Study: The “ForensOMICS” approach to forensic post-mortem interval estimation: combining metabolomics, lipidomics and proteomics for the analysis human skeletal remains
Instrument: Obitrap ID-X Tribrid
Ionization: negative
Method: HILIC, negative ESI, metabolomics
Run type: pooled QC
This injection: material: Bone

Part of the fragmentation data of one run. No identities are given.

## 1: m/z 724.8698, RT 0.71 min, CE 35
112.986:51 190.053:49 217.031:43 242.865:46 248.899:100 384.935:57 441.111:60

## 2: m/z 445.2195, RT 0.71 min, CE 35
68.995:40 86.931:4 104.953:6 112.985:100 199.790:4 214.878:5 230.223:5 272.328:5 358.930:5

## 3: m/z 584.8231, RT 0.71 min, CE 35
93.076:38 176.900:53 244.887:100 298.996:40 312.875:61 328.144:40 380.860:53 481.291:39

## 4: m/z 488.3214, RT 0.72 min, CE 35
103.086:73 112.862:70 139.832:74 163.094:79 220.049:100 288.359:77 321.114:71 344.670:79 447.716:81

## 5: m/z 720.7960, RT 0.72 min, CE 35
208.156:76 209.755:100 271.154:68 411.287:89 440.529:75 470.468:75

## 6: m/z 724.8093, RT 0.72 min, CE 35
112.986:100 121.945:69 125.138:64 202.151:60 248.899:80 316.888:78 316.948:74 334.120:73 364.151:61 498.064:63 547.395:69 572.271:70 599.635:57 608.592:65 692.541:59

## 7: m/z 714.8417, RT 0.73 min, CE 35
121.869:93 152.927:72 275.315:89 316.887:100 416.978:77 538.906:82 596.289:84 629.478:100

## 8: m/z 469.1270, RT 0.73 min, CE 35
91.029:49 98.908:52 105.958:51 112.985:81 147.173:50 206.223:52 330.110:62 333.071:100 408.766:69 423.121:100

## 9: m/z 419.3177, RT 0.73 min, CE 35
89.024:100 121.980:34 148.956:49 205.889:37 210.757:34 216.944:33 297.254:36 357.282:46

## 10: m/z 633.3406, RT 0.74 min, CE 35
83.408:11 84.352:10 87.864:9 118.314:10 121.465:9 173.405:100 234.155:10

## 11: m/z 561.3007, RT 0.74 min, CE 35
112.985:100 135.982:34 207.117:30 236.865:35

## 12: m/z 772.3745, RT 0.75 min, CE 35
98.053:20 100.933:20 108.123:20 109.910:21 115.920:39 121.968:48 135.057:24 156.997:30 158.974:76 177.921:44 222.956:31 229.172:31 284.048:32 451.981:32 462.285:89 553.314:39 594.380:100 621.061:35 631.239:37 664.712:39 721.199:37 726.477:86

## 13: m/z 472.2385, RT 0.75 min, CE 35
72.877:88 88.106:100 197.179:81 336.401:98

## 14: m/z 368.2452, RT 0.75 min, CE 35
168.015:25 199.045:38 224.076:57 256.891:27 296.097:52 324.092:100

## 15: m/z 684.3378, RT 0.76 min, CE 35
112.985:63 121.926:31 150.863:35 171.789:32 182.150:29 196.165:39 292.173:30 319.138:40 399.070:30 506.322:100 544.404:34 638.419:44

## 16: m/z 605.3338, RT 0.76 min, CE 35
92.871:28 100.933:100 115.920:39 121.929:30 157.836:25 158.975:77 192.925:26 264.858:26 295.986:26 331.679:28 354.925:34 436.986:30 441.988:31 458.528:28 523.707:29 529.396:31

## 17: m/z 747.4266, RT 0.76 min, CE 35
110.883:53 111.036:49 114.129:56 152.936:74 165.873:74 167.196:69 253.991:93 268.168:89 315.006:80 335.128:84 350.101:100

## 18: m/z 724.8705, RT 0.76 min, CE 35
112.986:73 202.970:59 248.900:100 248.961:77 316.948:76 384.876:94 564.214:63 595.056:66 645.720:61

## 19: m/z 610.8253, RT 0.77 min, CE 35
90.011:62 96.902:49 129.066:60 139.013:61 150.082:59 162.981:58 228.181:59 275.939:59 322.904:100 381.909:62 406.067:61 467.829:62 489.154:57 494.500:63

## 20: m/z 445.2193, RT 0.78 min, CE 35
68.995:35 104.953:8 112.985:100 161.163:5 182.919:5 206.059:4 212.089:4 280.952:5 307.820:4 390.958:5 392.011:6

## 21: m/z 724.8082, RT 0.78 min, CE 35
112.986:74 248.900:100 316.888:78 316.947:92 382.402:80 391.725:72 412.110:87

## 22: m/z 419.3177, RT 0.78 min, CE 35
73.002:20 89.024:100 121.837:21 121.987:25 123.045:20 148.956:26 172.883:22 187.819:25 212.207:23 216.944:36 307.914:22 357.282:35

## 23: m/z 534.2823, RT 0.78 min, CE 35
89.891:87 120.953:99 291.834:88 295.970:100

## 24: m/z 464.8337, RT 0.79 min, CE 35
81.887:26 95.983:25 162.154:23 210.254:24 212.771:25 222.815:23 260.872:100 328.860:78 396.846:29 431.661:26

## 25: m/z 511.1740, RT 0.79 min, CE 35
74.012:17 102.956:83 112.985:25 238.931:39 306.917:32 333.072:100 336.678:16 376.284:19 465.169:51

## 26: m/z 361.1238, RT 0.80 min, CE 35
61.988:100 63.993:7 96.877:7 113.897:8 202.167:7

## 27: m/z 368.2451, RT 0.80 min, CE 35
69.888:19 86.907:22 199.045:28 224.076:79 268.065:30 296.097:47 324.091:100

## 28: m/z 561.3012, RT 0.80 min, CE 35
75.974:33 79.111:41 112.985:100 164.916:37 170.912:36 379.653:40 393.737:33 416.127:38 436.882:35

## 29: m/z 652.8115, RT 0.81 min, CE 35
78.390:20 81.541:18 86.242:21 102.524:17 173.401:58 173.410:100 180.367:17 202.822:20 244.886:31 357.916:17

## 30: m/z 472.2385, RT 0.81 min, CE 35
87.042:73 93.960:73 117.994:76 144.855:77 298.885:80 372.066:87 385.123:100 391.140:76

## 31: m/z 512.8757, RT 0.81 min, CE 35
91.029:70 104.953:100 167.042:91 202.936:81 235.095:67 240.929:96 282.267:84

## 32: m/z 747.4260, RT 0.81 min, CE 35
98.946:51 109.124:58 134.845:69 148.831:76 214.238:95 339.875:99 631.467:100

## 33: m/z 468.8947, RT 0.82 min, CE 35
69.935:40 129.975:100 163.990:35 248.055:36 409.391:40 416.823:39 446.156:40

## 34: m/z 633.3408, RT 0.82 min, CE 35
110.978:80 214.780:73 216.223:100 216.934:74 219.766:73 226.791:86 246.004:79 353.367:87 395.125:87 456.301:83 457.224:82 626.851:81

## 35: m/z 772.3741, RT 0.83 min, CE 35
90.082:13 100.933:27 110.972:16 115.005:18 115.920:19 121.961:16 147.068:19 156.889:19 437.074:24 462.283:68 499.803:25 555.727:25 594.383:100 726.478:36 744.242:28

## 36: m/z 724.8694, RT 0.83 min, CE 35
82.060:52 86.908:51 95.929:61 112.986:70 207.849:57 220.817:60 221.913:55 231.992:54 248.900:73 316.886:100 384.877:56 387.222:62 500.404:54 539.289:65 563.078:55

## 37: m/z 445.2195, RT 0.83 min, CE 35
68.995:27 103.104:4 104.953:6 112.985:100 131.075:4 170.093:6 172.940:5 198.012:4 275.011:4

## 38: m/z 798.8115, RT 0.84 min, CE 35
97.893:24 112.985:100 114.112:38 132.980:34 134.152:42 144.166:34 186.919:52 305.942:63 412.912:41

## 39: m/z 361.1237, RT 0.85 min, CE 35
61.988:100 62.038:8 121.995:8 180.213:8 315.111:7

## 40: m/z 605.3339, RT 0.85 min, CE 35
96.900:21 100.933:100 112.985:26 115.920:48 118.061:19 156.825:23 158.975:71 278.258:26 352.874:24 597.659:25

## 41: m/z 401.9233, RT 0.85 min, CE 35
88.056:22 129.975:100 140.045:32 193.109:23 338.157:24 342.046:25 374.857:28

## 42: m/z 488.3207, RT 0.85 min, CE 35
68.034:100 81.874:76 85.000:91 342.898:90

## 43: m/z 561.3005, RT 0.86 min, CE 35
107.843:31 112.985:100 113.873:32 161.806:41 181.113:31 249.792:36 378.468:38 428.341:32 429.827:30

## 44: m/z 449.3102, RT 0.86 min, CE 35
67.802:22 69.261:26 95.459:25 97.453:22 121.939:23 131.433:25 173.402:100 173.411:89 186.058:22 275.998:24 367.616:24

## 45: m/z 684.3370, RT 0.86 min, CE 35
90.065:28 112.985:85 121.935:42 165.217:31 166.807:24 198.170:29 219.004:25 253.182:24 506.320:100 529.437:27 533.971:25 590.061:27 597.879:25 629.803:25 638.415:43

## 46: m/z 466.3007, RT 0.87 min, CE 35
93.900:90 100.040:84 257.137:88 398.992:100

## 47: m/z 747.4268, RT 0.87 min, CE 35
97.913:48 103.141:41 106.037:54 121.057:50 121.955:76 135.073:53 138.103:53 144.099:67 162.213:71 270.207:74 316.094:80 386.023:100 452.349:80 469.101:76 540.435:77 562.054:84 597.009:79 626.516:99 683.501:93

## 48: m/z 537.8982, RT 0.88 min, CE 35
98.016:26 129.975:100 186.175:29 237.004:34 248.047:28 323.013:28 418.984:29 527.812:39

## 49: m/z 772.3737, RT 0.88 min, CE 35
86.069:11 100.933:20 105.089:12 113.113:11 115.920:18 158.974:54 231.113:18 251.181:19 273.879:17 274.761:18 462.283:57 510.716:21 594.381:100 605.203:25 624.119:20 726.477:50

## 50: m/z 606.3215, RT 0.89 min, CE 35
100.933:89 115.920:100 121.969:70 195.840:68 267.262:70 567.757:76

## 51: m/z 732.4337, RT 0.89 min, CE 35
83.915:17 96.104:22 100.869:26 115.836:27 121.921:33 146.946:37 159.816:39 175.101:39 295.885:48 464.283:61 510.583:50 546.443:55 554.339:55 686.431:100 722.448:50

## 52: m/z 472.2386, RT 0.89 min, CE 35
83.162:26 99.262:30 119.772:29 173.401:96 173.411:100 236.311:28 248.718:31 329.495:28 414.448:29 417.706:29

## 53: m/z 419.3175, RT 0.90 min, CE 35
89.024:100 139.976:42 148.956:58 242.194:49 270.964:49 273.766:46 356.153:43 357.282:73

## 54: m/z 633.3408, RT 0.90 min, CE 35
111.941:100 132.086:87 246.080:97 410.754:90

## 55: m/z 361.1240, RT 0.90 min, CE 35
61.988:100 62.660:6 81.606:5 83.769:7 84.303:7 88.818:5 92.612:6 93.666:6 173.408:77 181.344:7 279.894:6

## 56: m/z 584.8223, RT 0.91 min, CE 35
113.072:56 136.027:65 244.887:100 330.336:68 346.255:59 424.036:76

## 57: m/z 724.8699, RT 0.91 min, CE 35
105.953:57 112.985:100 121.940:53 158.142:51 246.955:55 248.900:63 486.106:57 600.572:52 636.118:60

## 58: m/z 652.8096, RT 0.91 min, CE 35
93.107:45 95.041:49 177.805:47 244.887:59 312.874:100 324.745:51 358.183:52 360.019:43 380.859:62 409.300:52

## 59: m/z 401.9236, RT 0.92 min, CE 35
114.549:11 125.247:15 129.975:36 146.695:11 173.400:46 173.409:100 178.404:14 211.286:12 221.392:14 224.673:11 227.062:14

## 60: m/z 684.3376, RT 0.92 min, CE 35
88.878:33 89.923:29 112.985:100 114.883:32 130.143:35 135.818:35 191.903:33 298.333:39 310.321:34 506.322:80 638.421:45 641.850:34
